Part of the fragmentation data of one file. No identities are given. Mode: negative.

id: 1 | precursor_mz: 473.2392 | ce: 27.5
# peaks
- 59.0125,999
- 125.0237,37
- 169.0134,83
- 269.0806,20

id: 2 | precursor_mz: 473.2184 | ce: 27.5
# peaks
- 59.0125,999
- 217.0029,24

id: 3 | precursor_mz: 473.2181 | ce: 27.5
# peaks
- 55.0590,24
- 59.0125,999
- 61.9868,24
- 63.0459,23
- 71.0122,20
- 77.0752,21
- 78.9579,342
- 85.0282,46
- 87.0090,21
- 125.0230,48
- 134.0471,27
- 151.1052,21
- 152.9950,54
- 162.8381,40
- 169.0130,115
- 229.2059,24
- 304.2650,25
- 418.7925,22

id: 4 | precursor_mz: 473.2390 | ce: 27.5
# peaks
- 59.0125,999

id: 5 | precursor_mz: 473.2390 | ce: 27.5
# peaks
- 59.0125,999
- 209.0818,29

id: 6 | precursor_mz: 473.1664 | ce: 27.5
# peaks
- 57.0332,81
- 59.0125,911
- 71.0125,450
- 72.9918,124
- 75.0074,361
- 81.0335,93
- 83.0125,57
- 85.0282,410
- 87.0077,132
- 89.0231,105
- 93.0335,69
- 95.0127,92
- 99.0075,205
- 113.0233,477
- 119.0491,77
- 123.0441,239
- 125.0235,212
- 135.1170,142
- 167.0342,730
- 168.0373,60
- 169.0134,113
- 179.0340,60
- 179.1069,533
- 231.0504,64
- 249.0613,680
- 255.0303,77
- 267.0720,497
- 268.0372,60
- 273.0769,999
- 274.0801,111
- 275.0819,68
- 284.0335,93
- 429.1761,655
- 430.1807,74
- 435.1295,89
- 473.1662,668

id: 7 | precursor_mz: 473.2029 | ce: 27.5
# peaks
- 57.0332,33
- 59.0125,999
- 71.0125,180
- 72.9919,57
- 73.0282,24
- 75.0074,133
- 85.0283,177
- 87.0077,52
- 89.0231,39
- 95.0127,45
- 99.0076,63
- 101.0236,26
- 103.0028,23
- 113.0233,244
- 117.0185,24
- 167.1065,20
- 175.0240,36
- 195.1386,54
- 205.0714,21
- 205.1228,54
- 223.1335,289
- 249.0612,48
- 267.0727,72
- 473.2031,507

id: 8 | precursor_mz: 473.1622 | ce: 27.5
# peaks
- 59.0126,34
- 70.0285,43
- 71.0126,46
- 71.0236,24
- 72.0078,28
- 85.0283,27
- 87.0073,33
- 89.0228,23
- 95.0238,48
- 96.9590,28
- 96.9679,37
- 113.0346,253
- 114.0186,233
- 115.0023,24
- 131.0452,999
- 132.0488,22
- 133.0130,52
- 233.2451,20
- 341.1087,36
- 382.8854,21

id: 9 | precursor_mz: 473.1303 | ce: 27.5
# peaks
- 59.0126,82
- 70.9391,29
- 71.0125,68
- 73.0281,36
- 75.0074,34
- 85.0283,60
- 87.0075,29
- 89.0234,61
- 99.0077,82
- 101.0234,46
- 107.0494,60
- 109.0285,34
- 113.0233,43
- 125.0235,22
- 135.0442,999
- 136.0476,46
- 137.0233,34
- 137.0601,76
- 149.0234,23
- 149.0446,92
- 151.0389,43
- 161.0236,122
- 164.0467,22
- 175.0387,27
- 177.0548,21
- 179.0344,231
- 255.0662,20
- 267.0719,43
- 269.1027,20
- 297.0750,22
- 323.0769,38
- 341.0923,63
- 429.1390,37
- 473.1288,275

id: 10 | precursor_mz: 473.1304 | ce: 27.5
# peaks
- 55.0176,37
- 59.0125,140
- 71.0125,27
- 75.0075,457
- 129.0183,113
- 147.0294,37
- 165.0397,999
- 166.0430,26
- 177.0915,29

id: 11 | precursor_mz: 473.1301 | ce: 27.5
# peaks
- 57.0333,42
- 59.0125,199
- 68.9969,25
- 71.0125,234
- 72.9919,83
- 75.0075,180
- 85.0283,258
- 87.0074,86
- 89.0233,45
- 95.0126,46
- 99.0076,117
- 103.0026,26
- 113.0234,291
- 117.0182,40
- 121.0285,93
- 125.0236,28
- 135.0445,31
- 147.0443,30
- 149.0235,555
- 164.0471,355
- 165.0396,31
- 165.0537,27
- 169.0134,27
- 175.0242,32
- 179.0708,39
- 190.0262,46
- 205.0504,56
- 207.0508,28
- 223.0607,329
- 249.0614,366
- 250.0655,24
- 267.0721,999
- 268.0756,44
- 297.0997,42
- 455.1193,59
- 473.1295,615

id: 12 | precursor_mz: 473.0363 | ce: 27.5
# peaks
- 125.0234,420
- 169.0134,999
- 170.0168,35
- 321.0251,166

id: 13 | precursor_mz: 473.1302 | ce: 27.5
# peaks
- 59.0125,353
- 71.0125,54
- 72.9920,20
- 75.0075,160
- 85.0282,55
- 87.0076,85
- 91.0179,32
- 101.0232,24
- 105.0182,91
- 113.0232,27
- 121.0286,23
- 129.0183,29
- 133.0286,135
- 135.0078,52
- 147.0292,43
- 153.0187,55
- 162.0678,51
- 165.0396,696
- 177.0916,73
- 179.0708,28
- 221.0819,38
- 239.0916,26
- 240.0434,27
- 268.0375,191
- 269.0454,999
- 270.0489,77

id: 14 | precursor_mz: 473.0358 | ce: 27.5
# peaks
- 125.0233,346
- 169.0133,999
- 170.0169,37
- 321.0249,186

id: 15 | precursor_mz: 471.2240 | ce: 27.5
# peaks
- 59.0125,999
- 71.0125,68
- 73.0282,82
- 83.0125,31
- 101.0233,81
- 207.1386,26
- 298.0481,31
- 313.0722,26
- 411.0433,24

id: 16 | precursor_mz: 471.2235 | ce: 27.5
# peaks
- 57.0332,22
- 59.0125,999
- 71.0125,81
- 73.0282,97
- 83.0126,46
- 101.0232,84
- 113.0235,27
- 125.0235,90
- 137.0234,61
- 155.1068,33
- 161.0448,24
- 199.0972,24
- 271.0612,48
- 289.0729,31

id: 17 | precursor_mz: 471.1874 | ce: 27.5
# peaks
- 57.0332,21
- 59.0125,999
- 71.0125,266
- 73.0282,276
- 83.0126,87
- 85.0282,60
- 87.0077,25
- 89.0232,53
- 99.0442,31
- 101.0232,279
- 113.0233,116
- 119.0340,20
- 125.0233,107
- 131.0341,25
- 143.0340,41
- 148.0520,325
- 151.0027,38
- 153.0190,21
- 161.0446,112
- 161.1327,87
- 163.0755,278
- 167.0345,27
- 175.0026,36
- 178.9981,37
- 191.0348,22
- 193.0134,265
- 205.1227,250
- 249.1130,231
- 273.0775,25
- 301.0350,39
- 319.0455,39
- 471.1811,42

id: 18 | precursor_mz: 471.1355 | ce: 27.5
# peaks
- 59.0124,722
- 70.9341,275
- 71.0125,999
- 75.0073,182
- 81.9202,118
- 85.0283,345
- 89.0231,440
- 101.0233,314
- 112.9866,171
- 113.0231,324
- 119.0337,210
- 129.0186,233
- 140.8332,102
- 179.0553,174
- 297.1196,945
- 464.7312,117
- 471.1346,229

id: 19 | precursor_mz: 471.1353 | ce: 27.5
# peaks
- 57.0332,103
- 59.0126,403
- 67.0178,123
- 71.0126,499
- 85.0285,244
- 89.0234,306
- 101.0235,143
- 112.9867,118
- 113.0236,155
- 119.0340,224
- 129.0180,191
- 135.0653,152
- 152.0845,90
- 172.0612,129
- 297.1192,999
- 471.1353,218

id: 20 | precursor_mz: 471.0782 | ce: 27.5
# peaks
- 59.0128,26
- 67.0176,26
- 71.0127,41
- 83.0127,34
- 85.0285,24
- 95.0128,27
- 107.0129,38
- 111.0076,236
- 113.0230,40
- 123.0078,58
- 125.0234,306
- 137.0231,20
- 139.0027,618
- 140.0087,25
- 141.0184,55
- 151.0027,33
- 154.9975,103
- 156.0057,110
- 157.0132,103
- 166.9979,185
- 168.0055,85
- 169.0134,452
- 185.0084,66
- 211.0242,400
- 271.0459,999
- 272.0498,46
- 301.0568,42
- 303.0708,36
- 313.0565,84
- 319.0660,21
- 331.0670,335
- 332.0703,20
- 399.0926,36
- 453.0665,88
- 471.0765,100

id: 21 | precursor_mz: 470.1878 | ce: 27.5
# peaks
- 54.9333,46
- 59.0125,805
- 71.0126,607
- 85.0283,127
- 87.0076,45
- 89.0232,729
- 101.0231,276
- 113.0233,313
- 119.0341,202
- 127.1281,37
- 128.0343,313
- 128.0707,410
- 143.0339,69
- 161.0777,41
- 179.0549,293
- 285.2395,48
- 341.0686,49
- 341.1094,999
- 342.1118,73

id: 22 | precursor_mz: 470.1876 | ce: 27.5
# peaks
- 59.0125,328
- 71.0125,283
- 85.0282,78
- 89.0232,400
- 101.0230,160
- 113.0232,169
- 119.0337,139
- 128.0346,198
- 128.0705,141
- 133.8615,29
- 179.0549,176
- 224.9347,36
- 341.1086,999
- 342.1131,51
- 443.5183,37

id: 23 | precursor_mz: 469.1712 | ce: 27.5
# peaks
- 59.0125,38
- 61.9871,30
- 71.0125,34
- 71.0864,25
- 75.0076,41
- 85.0282,33
- 108.0207,21
- 109.0286,32
- 111.0079,31
- 123.0078,39
- 125.0233,89
- 137.0234,151
- 139.0027,54
- 140.0110,46
- 152.0103,25
- 153.0174,22
- 155.0342,40
- 165.0185,770
- 166.0228,36
- 166.9979,52
- 169.0132,84
- 179.0344,151
- 180.0420,556
- 181.0478,36
- 194.0580,32
- 195.0283,26
- 195.0656,999
- 196.0688,39
- 210.0528,70
- 225.0765,313
- 243.0876,23
- 313.0558,31
- 331.0805,26
- 361.1297,61
- 421.1502,127
- 469.1706,22

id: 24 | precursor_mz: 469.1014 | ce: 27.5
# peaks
- 78.9578,32
- 79.9561,20
- 96.9589,999
- 209.0813,55
- 289.0719,20

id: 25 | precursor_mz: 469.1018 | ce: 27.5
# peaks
- 79.9561,22
- 96.9589,999
- 209.0818,30

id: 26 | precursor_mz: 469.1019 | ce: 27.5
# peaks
- 78.9577,29
- 79.9560,23
- 96.9589,999
- 209.0815,45

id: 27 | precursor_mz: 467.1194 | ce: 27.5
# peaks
- 57.0333,82
- 59.0125,81
- 71.0125,108
- 72.9919,21
- 75.0075,21
- 85.0282,777
- 89.0232,45
- 129.0185,44
- 133.0132,64
- 147.0290,56
- 187.0759,34
- 191.0191,197
- 209.0298,999
- 210.0324,33

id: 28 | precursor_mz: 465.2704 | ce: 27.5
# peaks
- 55.0177,59
- 57.0333,69
- 59.0125,519
- 69.0334,28
- 71.0126,895
- 72.9919,61
- 73.0282,440
- 78.9578,845
- 83.0126,170
- 85.0282,440
- 87.0079,55
- 89.0232,227
- 95.0129,55
- 96.9593,26
- 96.9687,57
- 97.0287,61
- 99.0077,187
- 101.0232,814
- 111.0081,24
- 113.0233,329
- 115.0388,24
- 119.0341,29
- 125.0237,85
- 131.0344,61
- 136.0524,24
- 143.0344,34
- 149.0448,37
- 151.0761,56
- 152.9949,999
- 159.0294,83
- 161.0447,370
- 162.0485,21
- 233.0672,38
- 333.2282,976
- 334.2308,92
- 465.2733,925

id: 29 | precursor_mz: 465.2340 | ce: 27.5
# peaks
- 57.0331,127
- 59.0125,999
- 69.9396,131
- 71.0125,429
- 72.9918,60
- 73.0280,41
- 85.0284,119
- 89.0232,500
- 95.0125,77
- 101.0233,295
- 107.0128,77
- 113.0232,228
- 119.0339,199
- 123.0077,74
- 125.0233,378
- 134.0729,41
- 137.0231,36
- 149.0232,52
- 149.0961,242
- 151.0027,84
- 152.0106,46
- 153.0182,51
- 161.0449,77
- 167.1070,500
- 169.0134,128
- 175.0387,67
- 178.9981,39
- 179.0555,136
- 225.1491,71
- 241.0502,56
- 275.0563,51
- 285.0404,246
- 303.0503,162
- 405.2130,479
- 406.2151,64
- 421.0776,43

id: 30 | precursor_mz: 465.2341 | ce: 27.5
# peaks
- 57.0332,20
- 59.0125,999
- 71.0125,89
- 89.0231,126
- 101.0231,56
- 113.0234,45
- 119.0338,65
- 125.0234,32
- 149.0962,42
- 161.0448,23
- 167.1069,82
- 179.0551,52
- 285.0400,27
- 303.0507,27
- 405.2132,49

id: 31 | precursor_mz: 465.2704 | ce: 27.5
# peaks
- 55.0177,59
- 57.0333,69
- 59.0125,519
- 69.0334,28
- 71.0126,895
- 72.9919,61
- 73.0282,440
- 78.9578,845
- 83.0126,170
- 85.0282,440
- 87.0079,55
- 89.0232,227
- 95.0129,55
- 96.9593,26
- 96.9687,57
- 97.0287,61
- 99.0077,187
- 101.0232,814
- 111.0081,24
- 113.0233,329
- 115.0388,24
- 119.0341,29
- 125.0237,85
- 131.0344,61
- 136.0524,24
- 143.0344,34
- 149.0448,37
- 151.0761,56
- 152.9949,999
- 159.0294,83
- 161.0447,370
- 162.0485,21
- 233.0672,38
- 333.2282,976
- 334.2308,92
- 465.2733,925

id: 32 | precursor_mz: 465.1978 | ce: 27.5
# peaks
- 55.0176,31
- 57.0332,81
- 59.0125,212
- 69.0332,10
- 71.0126,314
- 72.9919,52
- 73.0282,46
- 75.0075,373
- 83.0126,45
- 85.0283,438
- 85.9999,10
- 87.0075,115
- 89.0232,40
- 95.0127,52
- 99.0075,112
- 101.0232,89
- 103.0023,11
- 111.0073,14
- 112.0156,14
- 113.0233,383
- 114.0266,9
- 115.0028,26
- 117.0182,20
- 125.0236,15
- 129.0185,9
- 157.0132,12
- 161.0448,22
- 175.0240,39
- 209.1175,18
- 210.1215,16
- 211.1242,10
- 257.0349,10
- 273.0321,13
- 289.1663,29
- 302.0325,22
- 465.1975,999

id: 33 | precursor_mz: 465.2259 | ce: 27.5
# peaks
- 78.9578,581
- 96.9684,58
- 152.9949,999
- 171.0057,42
- 465.2252,150

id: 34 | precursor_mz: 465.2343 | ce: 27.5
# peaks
- 57.0333,22
- 59.0126,999
- 71.0126,100
- 89.0233,99
- 101.0234,60
- 113.0232,45
- 119.0337,66
- 125.0233,107
- 149.0238,37
- 166.0261,33
- 175.0395,41
- 179.0556,46
- 199.0391,54
- 217.0488,26
- 241.0501,66
- 285.0411,173
- 303.0511,32
- 329.0880,25
- 405.2145,44

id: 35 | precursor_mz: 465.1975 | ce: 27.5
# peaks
- 55.0175,33
- 57.0334,79
- 59.0125,258
- 68.9969,22
- 71.0126,340
- 72.9918,56
- 73.0282,40
- 75.0075,399
- 83.0126,65
- 85.0283,499
- 87.0076,116
- 89.0231,47
- 95.0126,58
- 97.0275,20
- 99.0076,131
- 101.0235,122
- 111.0078,37
- 113.0233,380
- 115.0024,33
- 121.0285,23
- 125.0235,35
- 129.0184,39
- 135.0449,30
- 161.0448,38
- 175.0240,25
- 177.0189,35
- 209.0293,40
- 209.1172,27
- 210.1207,27
- 229.0873,31
- 229.1441,140
- 289.1668,24
- 302.0356,26
- 303.0445,33
- 303.1341,44
- 465.1974,999

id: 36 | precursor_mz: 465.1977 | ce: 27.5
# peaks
- 55.0176,26
- 57.0332,65
- 59.0125,146
- 69.0333,12
- 71.0125,302
- 72.9918,48
- 73.0282,52
- 75.0075,341
- 83.0127,46
- 85.0283,387
- 87.0076,83
- 89.0232,31
- 95.0125,37
- 97.0285,11
- 99.0076,124
- 101.0232,75
- 103.0024,11
- 111.0079,27
- 112.0154,14
- 113.0233,364
- 114.0268,8
- 115.0028,31
- 117.0180,16
- 125.0231,29
- 129.0185,12
- 157.0133,14
- 161.0444,25
- 175.0242,40
- 229.1443,22
- 289.1652,21
- 302.0336,11
- 303.0458,9
- 405.1764,8
- 465.1975,999

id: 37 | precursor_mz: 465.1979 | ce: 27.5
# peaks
- 55.0176,29
- 57.0333,66
- 59.0125,209
- 71.0126,359
- 72.9918,65
- 73.0282,62
- 75.0075,393
- 83.0126,55
- 85.0282,476
- 86.0315,14
- 87.0076,121
- 89.0232,46
- 95.0128,62
- 97.0282,15
- 99.0076,138
- 101.0233,112
- 103.0024,12
- 111.0074,17
- 112.0154,12
- 113.0234,397
- 114.0264,14
- 115.0026,28
- 117.0184,27
- 125.0237,16
- 129.0182,24
- 141.0185,11
- 157.0130,18
- 161.0445,22
- 175.0245,37
- 289.1653,33
- 302.0356,11
- 465.1976,999

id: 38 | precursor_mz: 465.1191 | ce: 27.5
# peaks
- 57.0333,35
- 83.0125,42
- 97.0284,60
- 109.0284,185
- 121.0286,56
- 123.0443,118
- 125.0234,276
- 132.0208,64
- 134.0364,76
- 137.0234,284
- 139.0393,30
- 145.0288,54
- 149.0235,64
- 151.0393,72
- 159.0439,30
- 160.0158,245
- 161.0234,52
- 161.0602,43
- 162.0315,32
- 165.0185,400
- 175.0393,309
- 179.0342,48
- 183.1381,34
- 187.0393,51
- 188.0474,42
- 193.0497,56
- 203.0705,98
- 205.0498,65
- 245.0824,138
- 271.0608,55
- 289.0719,999
- 290.0749,79
- 299.0925,94
- 315.0865,45
- 341.0659,53
- 465.1189,47

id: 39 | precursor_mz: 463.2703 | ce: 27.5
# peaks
- 59.0124,25
- 78.9579,39
- 105.0334,21
- 117.0334,26
- 121.0282,25
- 132.0212,62
- 133.0285,174
- 134.0364,389
- 135.0443,177
- 137.0235,98
- 139.0396,28
- 148.9998,55
- 149.0596,47
- 160.0158,336
- 161.0235,174
- 161.0599,32
- 175.0393,740
- 176.0427,55
- 178.0266,35
- 179.0339,96
- 193.0500,167
- 194.9882,146
- 209.1177,26
- 217.0017,25
- 227.1298,23
- 243.0287,22
- 255.0294,39
- 271.0249,64
- 277.2165,23
- 287.2220,76
- 295.2275,64
- 300.0287,108
- 301.0340,95
- 365.1030,77
- 431.2432,23
- 463.2698,999

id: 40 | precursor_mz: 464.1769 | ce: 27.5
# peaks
- 59.0126,257
- 61.9870,999
- 71.0124,45
- 78.9580,105
- 100.0849,22
- 105.0444,25
- 152.9948,74
- 236.0500,20
- 318.7603,20
- 325.3475,27
- 327.9787,24
- 338.2522,21
- 375.8205,22
- 404.8313,21

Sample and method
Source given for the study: Indigofera bungeana
MS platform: Q Exactive
Project: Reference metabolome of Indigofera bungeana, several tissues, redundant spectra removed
